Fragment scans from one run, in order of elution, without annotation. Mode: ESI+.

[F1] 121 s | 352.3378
{349.184, 100},{204.951, 72},{220.963, 41},{271.778, 39},{177.048, 35},{280.825, 31},{222.979, 31},{252.819, 29},{267.853, 29},{146.018, 29},{157.962, 29},{284.339, 28},{122.074, 28},{218.910, 28},{280.131, 27},{347.771, 26},{222.222, 26},{285.835, 26}

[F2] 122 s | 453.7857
{173.930, 100},{233.906, 62},{251.917, 59},{163.934, 33},{174.991, 28},{145.013, 27},{219.964, 24},{174.927, 22},{206.006, 20},{263.951, 18},{145.996, 16},{255.942, 16},{201.988, 15},{248.074, 15},{223.031, 15},{235.999, 15},{267.046, 14},{236.148, 14}

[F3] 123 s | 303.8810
{204.952, 100},{172.858, 84},{250.716, 83},{222.961, 71},{184.860, 45},{180.860, 43},{167.030, 41},{131.079, 40},{153.013, 37},{133.969, 37},{113.956, 36},{216.936, 34},{173.991, 33},{160.974, 31},{195.087, 29},{226.869, 29},{132.966, 28},{198.863, 27}

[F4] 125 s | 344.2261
{187.019, 100},{133.081, 61},{177.106, 28},{187.055, 28},{284.290, 28},{163.033, 20},{276.895, 20},{188.022, 19},{170.047, 19},{169.045, 18},{173.868, 14},{172.127, 14},{197.041, 14},{143.027, 14},{145.038, 14},{225.039, 14},{227.059, 13},{172.032, 13}

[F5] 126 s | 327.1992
{279.090, 100},{157.044, 32},{115.033, 30},{202.046, 30},{130.959, 24},{201.042, 24},{134.996, 22},{280.096, 20},{141.952, 19},{268.257, 18},{228.073, 18},{199.092, 17},{207.096, 17},{235.165, 17},{120.076, 16},{259.079, 16},{216.074, 14},{113.958, 14}

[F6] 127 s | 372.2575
{133.044, 100},{181.081, 75},{173.955, 37},{129.050, 30},{185.944, 29},{228.059, 28},{113.958, 28},{132.964, 26},{232.110, 26},{139.032, 25},{201.862, 24},{232.828, 22},{273.129, 22},{169.045, 22},{152.051, 21},{247.007, 21},{182.133, 21},{130.955, 20}

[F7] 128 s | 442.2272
{226.049, 100},{196.058, 84},{133.044, 65},{235.034, 58},{386.281, 45},{234.999, 43},{212.044, 41},{253.044, 41},{229.927, 37},{240.075, 36},{199.013, 35},{214.879, 35},{228.995, 34},{193.063, 33},{254.016, 33},{205.030, 32},{322.995, 32},{143.029, 30}

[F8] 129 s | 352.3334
{133.043, 100},{115.033, 91},{336.193, 83},{267.079, 70},{145.013, 68},{179.049, 67},{228.201, 64},{201.034, 62},{116.957, 60},{174.939, 59},{246.937, 59},{174.962, 57},{240.890, 56},{215.028, 54},{282.133, 53},{342.132, 53},{171.917, 52},{217.996, 52}

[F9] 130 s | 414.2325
{133.043, 100},{161.040, 76},{235.114, 42},{181.081, 40},{125.017, 23},{179.049, 22},{204.002, 17},{203.943, 16},{207.044, 14},{189.034, 13},{199.091, 13},{212.934, 12},{186.918, 11},{361.148, 11},{185.890, 11},{266.878, 11},{253.107, 11},{115.032, 9}

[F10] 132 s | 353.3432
{133.043, 100},{162.927, 57},{280.134, 42},{183.060, 38},{143.028, 37},{127.088, 36},{187.867, 36},{227.930, 33},{115.034, 33},{267.078, 32},{164.977, 30},{169.136, 30},{235.111, 30},{181.995, 30},{150.930, 29},{201.035, 29},{204.974, 28},{170.910, 27}

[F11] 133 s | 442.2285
{295.069, 100},{327.918, 61},{442.228, 59},{308.041, 49},{369.196, 38},{325.031, 38},{179.050, 36},{331.138, 35},{310.158, 35},{235.117, 34},{344.948, 31},{253.124, 31},{324.020, 29},{246.977, 28},{306.984, 26},{395.116, 26},{263.107, 25},{342.012, 25}

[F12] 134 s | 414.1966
{133.044, 100},{179.052, 71},{203.944, 65},{181.081, 64},{235.114, 58},{161.039, 53},{243.052, 39},{216.989, 29},{229.066, 27},{175.013, 27},{200.968, 26},{212.932, 26},{115.033, 25},{186.921, 24},{189.033, 24},{259.079, 23},{299.210, 22},{204.003, 21}

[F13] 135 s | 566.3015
{371.226, 100},{372.228, 22},{177.107, 17},{531.268, 16},{133.080, 14},{265.160, 11},{221.135, 9},{353.213, 7},{282.277, 5},{169.044, 5},{205.067, 4},{353.906, 4},{382.896, 4},{477.234, 3},{235.112, 3},{327.200, 3},{566.302, 3},{433.871, 3}

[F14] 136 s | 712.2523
{623.182, 100},{449.130, 73},{407.082, 56},{641.194, 45},{605.172, 41},{624.188, 30},{567.119, 26},{253.126, 22},{425.091, 22},{193.066, 21},{463.146, 20},{659.200, 20},{450.134, 17},{642.201, 17},{235.112, 17},{481.157, 17},{467.141, 16},{347.061, 15}

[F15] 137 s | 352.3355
{133.043, 100},{179.049, 36},{181.079, 36},{128.091, 21},{169.901, 18},{115.032, 16},{164.979, 15},{277.890, 15},{227.195, 15},{191.962, 14},{125.017, 14},{186.963, 14},{250.257, 13},{225.070, 13},{155.944, 12},{265.060, 12},{219.060, 12},{186.914, 12}

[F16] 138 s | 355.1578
{133.043, 100},{179.049, 36},{115.032, 24},{139.032, 18},{181.082, 17},{235.111, 17},{280.130, 14},{227.050, 14},{134.049, 13},{251.005, 13},{161.042, 13},{155.029, 12},{147.085, 11},{220.047, 10},{244.936, 10},{260.991, 10},{164.979, 10},{169.044, 10}

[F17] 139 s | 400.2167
{186.919, 100},{133.044, 71},{203.945, 60},{112.011, 42},{143.028, 40},{266.994, 37},{231.130, 33},{309.150, 31},{193.007, 31},{180.056, 30},{211.139, 29},{273.095, 28},{214.948, 27},{223.021, 26},{273.006, 26},{157.045, 25},{115.034, 25},{204.959, 25}

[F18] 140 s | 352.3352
{133.043, 100},{179.049, 71},{227.195, 29},{181.079, 28},{171.151, 24},{146.967, 24},{190.867, 24},{139.031, 24},{185.039, 24},{157.135, 22},{231.044, 21},{115.035, 21},{151.918, 20},{188.033, 20},{189.160, 20},{174.974, 19},{197.168, 17},{164.006, 16}

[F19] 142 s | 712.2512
{361.076, 100},{407.082, 65},{161.039, 60},{347.060, 58},{199.093, 54},{133.044, 51},{235.114, 49},{179.050, 36},{233.024, 34},{181.080, 33},{365.068, 32},{623.177, 29},{389.070, 26},{139.035, 25},{115.032, 23},{175.055, 22},{329.050, 19},{348.062, 18}

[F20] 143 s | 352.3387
{157.134, 100},{115.034, 80},{227.195, 77},{181.081, 74},{185.038, 69},{232.049, 58},{231.049, 55},{174.961, 54},{137.041, 53},{163.972, 52},{167.932, 51},{127.087, 50},{185.954, 49},{223.014, 48},{119.029, 47},{209.941, 46},{234.909, 46},{154.949, 45}

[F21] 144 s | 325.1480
{233.061, 100},{279.091, 73},{187.056, 65},{169.044, 58},{285.277, 52},{203.050, 52},{215.050, 51},{183.097, 48},{157.045, 47},{133.043, 42},{259.115, 31},{175.055, 29},{280.095, 29},{221.020, 28},{179.050, 26},{161.039, 24},{181.081, 24},{286.281, 23}

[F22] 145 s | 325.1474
{279.091, 100},{201.041, 51},{169.045, 45},{157.043, 40},{115.033, 35},{133.045, 34},{202.043, 23},{127.034, 22},{219.055, 22},{125.018, 20},{181.090, 18},{280.095, 18},{175.055, 16},{145.003, 16},{198.978, 15},{318.390, 15},{141.954, 13},{172.928, 13}

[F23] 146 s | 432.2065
{145.044, 100},{221.976, 98},{133.043, 91},{149.018, 59},{199.176, 53},{271.118, 52},{127.032, 51},{323.097, 48},{157.961, 40},{225.072, 40},{149.992, 39},{203.934, 38},{253.900, 37},{229.951, 36},{261.866, 36},{227.031, 35},{231.947, 34},{179.048, 33}

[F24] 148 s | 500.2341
{203.945, 100},{283.903, 50},{117.013, 36},{187.020, 34},{199.090, 26},{123.987, 26},{256.262, 23},{271.077, 23},{129.048, 22},{433.134, 20},{243.010, 18},{205.029, 17},{333.117, 17},{205.066, 17},{318.793, 16},{151.092, 16},{328.058, 15},{243.083, 15}

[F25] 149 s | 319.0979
{279.091, 100},{130.959, 95},{256.260, 88},{190.928, 75},{228.097, 63},{202.946, 59},{154.914, 50},{139.033, 46},{185.922, 42},{185.127, 41},{221.978, 40},{216.915, 36},{226.949, 35},{165.989, 35},{206.911, 35},{212.929, 34},{176.146, 32},{225.890, 31}

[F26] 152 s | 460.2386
{117.013, 100},{133.080, 42},{264.960, 16},{226.061, 16},{205.066, 15},{249.093, 15},{211.138, 13},{177.107, 12},{161.038, 11},{179.065, 10},{225.997, 9},{266.981, 8},{368.276, 7},{252.869, 7},{251.878, 7},{310.158, 7},{253.018, 7},{268.111, 7}

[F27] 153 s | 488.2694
{133.043, 100},{217.065, 69},{258.955, 62},{214.095, 58},{414.839, 54},{236.920, 52},{177.105, 46},{127.032, 45},{133.080, 43},{205.063, 41},{254.058, 40},{203.967, 40},{287.089, 40},{364.044, 40},{211.140, 39},{281.998, 39},{197.074, 37},{300.813, 36}

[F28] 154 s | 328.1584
{219.046, 100},{275.110, 74},{285.275, 32},{325.288, 24},{311.310, 17},{183.096, 16},{129.049, 14},{279.090, 13},{280.093, 10},{189.086, 9},{286.279, 9},{326.291, 9},{276.115, 7},{174.987, 7},{155.102, 7},{303.286, 7},{267.266, 6},{313.273, 6}

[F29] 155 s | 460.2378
{117.013, 100},{133.079, 58},{249.092, 35},{187.013, 33},{207.064, 32},{161.039, 28},{177.107, 26},{157.044, 25},{346.006, 20},{145.043, 20},{179.049, 17},{193.064, 16},{310.157, 16},{246.999, 16},{133.043, 16},{246.977, 15},{190.981, 14},{195.917, 14}

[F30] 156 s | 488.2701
{217.066, 100},{259.111, 42},{179.049, 32},{373.047, 31},{161.040, 26},{303.040, 25},{175.055, 18},{181.080, 17},{260.114, 17},{258.957, 16},{235.112, 16},{391.057, 16},{133.044, 16},{218.070, 16},{214.100, 15},{199.058, 13},{285.050, 13},{321.055, 12}

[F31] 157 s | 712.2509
{347.060, 100},{193.065, 94},{393.066, 56},{361.073, 40},{329.046, 39},{233.025, 35},{157.044, 34},{389.019, 32},{348.064, 26},{463.143, 26},{161.039, 25},{301.055, 24},{181.081, 20},{403.121, 20},{281.065, 19},{365.072, 19},{375.054, 19},{407.080, 19}

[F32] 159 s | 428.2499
{133.043, 100},{145.043, 74},{155.066, 57},{226.048, 50},{198.964, 47},{203.097, 45},{253.111, 38},{166.964, 37},{127.031, 35},{237.077, 35},{200.961, 35},{187.971, 33},{228.926, 31},{187.017, 31},{169.014, 30},{196.063, 29},{149.993, 28},{300.219, 28}

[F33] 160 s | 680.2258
{347.058, 100},{285.057, 88},{375.054, 79},{189.033, 69},{133.043, 65},{289.089, 60},{233.027, 56},{303.066, 53},{301.054, 53},{187.019, 52},{321.080, 52},{267.046, 51},{245.097, 46},{329.044, 38},{352.917, 37},{179.050, 35},{181.080, 33},{489.088, 33}

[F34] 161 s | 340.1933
{275.073, 100},{325.289, 62},{221.978, 47},{282.275, 36},{293.083, 32},{247.040, 28},{172.129, 19},{276.076, 17},{289.089, 16},{187.019, 15},{201.034, 15},{229.951, 14},{171.059, 14},{211.139, 13},{233.026, 13},{233.063, 13},{296.256, 12},{247.961, 11}

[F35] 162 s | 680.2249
{161.040, 100},{347.061, 87},{233.023, 74},{275.110, 67},{179.048, 60},{285.057, 56},{181.080, 54},{352.918, 53},{143.028, 48},{235.113, 48},{329.047, 48},{187.019, 47},{321.077, 44},{289.087, 42},{393.065, 42},{199.091, 40},{435.146, 40},{133.043, 36}

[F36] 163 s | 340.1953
{275.073, 100},{221.979, 43},{325.289, 42},{282.276, 41},{289.088, 37},{293.083, 36},{172.129, 27},{229.952, 24},{233.026, 20},{149.992, 17},{201.035, 17},{153.048, 15},{276.079, 14},{247.041, 13},{265.249, 13},{289.124, 12},{247.235, 12},{247.963, 12}

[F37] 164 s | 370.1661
{263.072, 100},{227.125, 90},{275.071, 39},{257.946, 30},{258.952, 28},{179.051, 25},{203.946, 23},{337.145, 23},{254.949, 19},{368.387, 18},{187.949, 16},{189.071, 15},{264.077, 14},{253.123, 14},{129.048, 14},{203.050, 13},{115.032, 12},{221.978, 12}

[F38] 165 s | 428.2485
{203.050, 100},{155.065, 92},{133.079, 67},{199.091, 45},{131.065, 42},{157.046, 36},{175.054, 35},{177.107, 35},{226.045, 32},{173.076, 29},{261.130, 29},{289.133, 27},{212.932, 27},{175.091, 26},{305.155, 25},{244.059, 24},{259.077, 24},{195.118, 24}

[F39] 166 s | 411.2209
{281.204, 100},{181.080, 66},{256.258, 62},{243.050, 59},{133.043, 57},{173.865, 57},{203.945, 53},{161.913, 50},{165.048, 50},{204.860, 50},{161.040, 48},{205.008, 47},{166.969, 46},{219.037, 46},{355.223, 45},{225.999, 44},{125.054, 43},{218.979, 42}

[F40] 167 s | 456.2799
{199.091, 100},{133.043, 81},{411.224, 81},{244.001, 62},{211.057, 56},{228.966, 56},{181.081, 54},{264.960, 54},{115.033, 54},{175.053, 54},{263.952, 52},{177.107, 42},{254.089, 41},{175.091, 41},{143.028, 40},{271.120, 40},{317.222, 40},{318.041, 40}

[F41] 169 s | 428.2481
{133.080, 100},{155.065, 55},{287.145, 54},{199.092, 54},{173.075, 52},{203.050, 50},{125.054, 48},{411.222, 46},{133.043, 46},{175.093, 40},{151.091, 39},{367.196, 35},{177.107, 33},{195.117, 30},{259.077, 30},{157.043, 29},{226.046, 28},{243.117, 26}

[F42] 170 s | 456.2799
{133.044, 100},{175.093, 92},{411.219, 78},{181.081, 76},{174.991, 59},{179.050, 58},{195.118, 58},{251.909, 54},{340.242, 51},{199.095, 48},{228.966, 48},{133.078, 47},{211.142, 47},{254.093, 47},{310.149, 46},{298.975, 45},{224.115, 45},{175.053, 44}

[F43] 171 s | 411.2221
{181.080, 100},{229.031, 95},{285.094, 79},{129.013, 73},{271.041, 71},{235.113, 69},{138.996, 69},{133.043, 60},{281.202, 58},{165.049, 55},{173.865, 53},{199.091, 50},{187.017, 48},{187.052, 47},{200.970, 42},{157.046, 42},{169.043, 41},{230.934, 41}

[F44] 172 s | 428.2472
{175.090, 100},{133.079, 84},{155.064, 73},{151.091, 68},{133.044, 65},{161.039, 50},{271.044, 49},{199.090, 47},{195.118, 42},{173.074, 39},{143.028, 37},{411.220, 36},{271.121, 36},{289.131, 36},{336.860, 30},{187.091, 30},{316.238, 30},{129.048, 28}

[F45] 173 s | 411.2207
{161.039, 100},{235.114, 45},{285.095, 42},{243.046, 42},{189.035, 39},{234.998, 36},{271.040, 36},{199.090, 34},{225.037, 33},{179.051, 30},{203.943, 28},{125.017, 27},{189.106, 26},{299.215, 26},{133.043, 23},{233.025, 21},{143.027, 21},{197.043, 19}

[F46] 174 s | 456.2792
{157.044, 100},{169.996, 86},{133.043, 71},{368.270, 71},{161.038, 56},{340.242, 54},{186.894, 52},{212.045, 51},{311.167, 49},{237.070, 47},{237.934, 46},{325.229, 46},{261.032, 42},{251.876, 42},{174.992, 41},{310.160, 41},{226.062, 40},{280.836, 40}

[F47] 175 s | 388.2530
{149.017, 100},{133.080, 40},{201.933, 14},{192.997, 14},{150.022, 13},{234.870, 12},{214.102, 12},{202.935, 11},{311.165, 11},{165.966, 10},{206.970, 10},{268.968, 10},{311.073, 9},{371.202, 9},{203.017, 9},{209.042, 8},{187.973, 8},{196.920, 8}

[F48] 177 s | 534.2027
{361.075, 100},{157.044, 93},{161.039, 59},{187.019, 54},{203.051, 50},{139.034, 49},{343.064, 46},{133.043, 42},{407.081, 33},{179.050, 30},{389.068, 25},{143.028, 24},{301.053, 24},{247.040, 23},{256.261, 23},{362.077, 23},{329.046, 22},{125.016, 22}

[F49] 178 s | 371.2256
{214.098, 100},{186.918, 82},{178.947, 61},{170.922, 55},{165.086, 39},{226.049, 38},{157.042, 38},{184.086, 38},{239.979, 38},{178.997, 36},{205.857, 35},{136.055, 32},{226.113, 32},{109.095, 32},{233.958, 32},{116.036, 31},{157.960, 31},{185.963, 31}

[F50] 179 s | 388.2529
{133.080, 100},{149.018, 93},{177.108, 50},{300.106, 11},{134.083, 10},{178.111, 10},{175.091, 9},{193.001, 8},{246.097, 8},{228.228, 8},{277.959, 7},{232.878, 7},{256.262, 7},{309.147, 6},{129.048, 6},{150.021, 6},{252.967, 6},{133.044, 6}

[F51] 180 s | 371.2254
{368.385, 100},{160.984, 98},{133.081, 77},{133.043, 73},{225.038, 62},{139.032, 60},{239.933, 60},{256.261, 60},{184.939, 51},{159.975, 50},{196.058, 48},{164.978, 48},{171.061, 46},{252.814, 46},{311.106, 45},{198.008, 42},{233.832, 42},{214.096, 41}

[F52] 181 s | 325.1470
{279.090, 100},{130.961, 40},{280.091, 27},{177.904, 27},{157.044, 26},{165.050, 20},{155.970, 20},{270.274, 19},{185.924, 18},{169.900, 17},{148.970, 16},{223.073, 16},{226.951, 16},{133.905, 16},{129.008, 15},{164.994, 15},{166.976, 15},{228.916, 15}

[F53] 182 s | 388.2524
{133.080, 100},{177.107, 43},{149.017, 42},{178.112, 8},{134.084, 7},{219.945, 7},{129.049, 6},{150.023, 5},{211.138, 5},{254.863, 5},{329.174, 5},{162.129, 5},{201.948, 5},{232.972, 4},{187.060, 4},{239.143, 4},{311.163, 4},{258.941, 4}

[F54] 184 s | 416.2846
{187.019, 100},{212.933, 68},{133.081, 46},{363.127, 35},{173.864, 35},{207.004, 32},{263.907, 31},{243.968, 29},{218.991, 28},{238.029, 27},{289.091, 26},{205.878, 25},{185.888, 25},{204.003, 24},{167.029, 23},{179.048, 23},{188.020, 22},{157.974, 22}

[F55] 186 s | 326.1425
{279.091, 100},{201.041, 36},{127.035, 31},{157.000, 30},{137.002, 22},{208.938, 22},{202.047, 21},{145.042, 19},{169.043, 18},{270.274, 18},{167.029, 16},{210.992, 15},{169.082, 14},{173.022, 14},{197.955, 14},{147.038, 14},{190.866, 14},{185.888, 13}

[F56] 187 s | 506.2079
{165.070, 100},{187.019, 87},{147.059, 68},{219.046, 63},{183.081, 40},{129.049, 35},{275.110, 34},{289.090, 31},{243.082, 30},{233.027, 26},{148.062, 26},{257.099, 24},{229.897, 21},{290.092, 17},{268.110, 17},{201.034, 16},{161.039, 15},{205.032, 15}

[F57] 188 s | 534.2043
{463.144, 100},{481.156, 49},{416.006, 34},{407.083, 27},{193.066, 27},{417.012, 27},{211.077, 22},{464.149, 17},{235.114, 13},{361.073, 11},{379.087, 8},{179.050, 8},{203.050, 8},{445.136, 8},{344.958, 8},{517.290, 7},{175.054, 7},{205.031, 7}

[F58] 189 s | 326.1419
{279.089, 100},{201.042, 38},{190.870, 33},{217.030, 33},{127.033, 32},{211.138, 28},{180.863, 28},{130.960, 27},{136.070, 25},{297.258, 25},{137.100, 25},{195.135, 24},{215.062, 23},{233.038, 21},{280.096, 21},{219.929, 20},{145.043, 19},{150.129, 19}

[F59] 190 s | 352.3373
{227.198, 100},{280.131, 77},{281.263, 55},{217.992, 50},{133.043, 49},{193.092, 49},{336.191, 47},{246.985, 39},{164.980, 37},{244.037, 36},{142.070, 36},{258.961, 36},{228.812, 34},{169.869, 33},{168.875, 32},{210.928, 32},{217.879, 31},{146.970, 31}

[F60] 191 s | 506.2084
{187.018, 100},{243.082, 80},{233.025, 55},{129.048, 50},{165.070, 49},{289.087, 46},{147.059, 41},{183.080, 29},{268.296, 25},{219.045, 19},{226.059, 19},{143.027, 19},{205.030, 19},{232.111, 17},{292.917, 16},{319.909, 15},{317.054, 12},{408.875, 12}

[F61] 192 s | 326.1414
{279.090, 100},{201.042, 53},{280.093, 29},{270.276, 22},{217.028, 21},{176.015, 18},{139.032, 17},{199.013, 17},{151.033, 16},{172.009, 16},{187.021, 16},{127.034, 15},{247.103, 15},{130.955, 14},{199.033, 14},{217.996, 14},{290.171, 14},{159.885, 14}

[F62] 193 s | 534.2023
{463.143, 100},{481.153, 35},{407.080, 30},{464.149, 24},{193.065, 24},{445.134, 16},{235.114, 16},{253.125, 12},{211.077, 11},{482.158, 10},{425.092, 10},{417.012, 9},{161.039, 9},{203.050, 9},{416.006, 9},{179.049, 8},{499.168, 7},{465.150, 7}

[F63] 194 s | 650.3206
{455.251, 100},{305.157, 80},{417.009, 71},{440.978, 47},{419.018, 46},{360.784, 46},{323.171, 43},{341.896, 42},{441.967, 42},{390.924, 41},{375.971, 40},{112.040, 40},{463.145, 40},{138.122, 39},{377.975, 39},{217.030, 38},{319.099, 38},{344.953, 38}

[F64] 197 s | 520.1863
{187.018, 100},{233.025, 78},{289.089, 65},{243.082, 37},{133.043, 24},{161.039, 20},{234.027, 16},{143.027, 15},{211.139, 15},{205.031, 15},{263.989, 13},{290.091, 13},{179.051, 12},{414.393, 12},{215.013, 11},{287.106, 11},{258.028, 11},{219.046, 10}

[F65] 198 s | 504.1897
{289.089, 100},{307.100, 82},{451.144, 60},{433.133, 52},{163.054, 20},{290.092, 17},{415.122, 15},{233.023, 13},{434.134, 12},{504.193, 11},{452.150, 11},{145.044, 9},{308.102, 8},{397.113, 7},{449.128, 6},{435.142, 6},{291.100, 6},{251.037, 6}

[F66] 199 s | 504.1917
{289.089, 100},{187.019, 92},{233.026, 46},{145.045, 35},{243.081, 27},{127.033, 26},{205.030, 19},{261.095, 19},{188.022, 19},{433.132, 14},{290.092, 12},{115.033, 11},{268.295, 10},{203.049, 9},{344.271, 8},{234.028, 8},{269.060, 7},{208.899, 7}

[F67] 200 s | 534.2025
{361.075, 100},{157.044, 86},{347.059, 62},{161.039, 42},{203.050, 41},{139.033, 41},{189.035, 37},{193.065, 36},{181.081, 34},{301.052, 34},{343.063, 34},{407.081, 31},{233.025, 30},{187.018, 30},{143.028, 29},{247.040, 25},{389.070, 25},{362.080, 23}

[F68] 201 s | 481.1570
{157.044, 100},{187.018, 96},{139.033, 70},{361.075, 59},{301.053, 46},{143.028, 34},{125.017, 32},{161.039, 22},{175.054, 20},{159.022, 19},{247.040, 18},{347.057, 16},{205.030, 16},{233.026, 15},{243.085, 15},{329.047, 15},{343.064, 14},{212.045, 13}

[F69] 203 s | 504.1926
{187.019, 100},{289.089, 86},{233.025, 52},{127.033, 36},{145.044, 34},{205.030, 33},{243.083, 25},{290.092, 16},{251.038, 13},{234.027, 12},{261.096, 12},{115.032, 11},{161.039, 9},{211.140, 7},{433.132, 7},{125.018, 7},{163.055, 7},{363.090, 6}

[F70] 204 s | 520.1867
{187.018, 100},{233.025, 58},{161.039, 36},{289.088, 33},{205.029, 24},{133.043, 21},{179.049, 18},{267.045, 13},{125.018, 13},{449.129, 13},{257.061, 11},{243.083, 11},{188.022, 9},{290.095, 8},{244.085, 6},{393.064, 6},{261.093, 6},{431.115, 6}

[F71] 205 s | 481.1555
{157.043, 100},{139.033, 64},{361.075, 57},{301.052, 55},{187.018, 53},{125.017, 46},{240.074, 32},{205.029, 31},{347.058, 29},{199.091, 28},{143.029, 28},{129.049, 24},{111.038, 21},{115.032, 21},{227.050, 20},{329.047, 18},{294.198, 17},{372.977, 17}

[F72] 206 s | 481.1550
{187.018, 100},{157.044, 85},{139.032, 77},{361.076, 47},{143.027, 41},{266.090, 33},{203.051, 30},{125.016, 27},{334.250, 26},{301.051, 25},{264.995, 24},{347.057, 23},{240.073, 22},{212.043, 22},{321.763, 22},{266.885, 22},{335.231, 22},{253.001, 21}

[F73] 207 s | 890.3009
{193.066, 100},{335.095, 80},{321.080, 48},{353.107, 39},{285.057, 39},{289.088, 35},{449.130, 34},{495.131, 25},{233.025, 25},{179.051, 25},{133.043, 23},{211.139, 19},{293.084, 18},{299.074, 16},{450.130, 16},{431.116, 16},{609.167, 15},{403.123, 15}

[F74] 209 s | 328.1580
{219.046, 100},{147.059, 45},{173.039, 31},{129.047, 28},{148.063, 21},{201.034, 20},{121.061, 17},{161.089, 16},{273.094, 15},{279.094, 14},{280.094, 14},{270.277, 14},{271.279, 13},{168.974, 13},{172.857, 12},{211.022, 12},{198.866, 11},{139.002, 10}

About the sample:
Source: Aspergillus niger
Acquired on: impact II
Study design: Aspergillus niger ATCC 1015 was grown in three different media (YPD, AF6 and EG:JM) to compare its metabolite profiles.
Sample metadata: strain: ATCC 1015; medium: AF6
Study: Aspergillus niger ATCC 1015 in different media
Keywords: Aspergillus niger ATCC 1015, Aspergillus
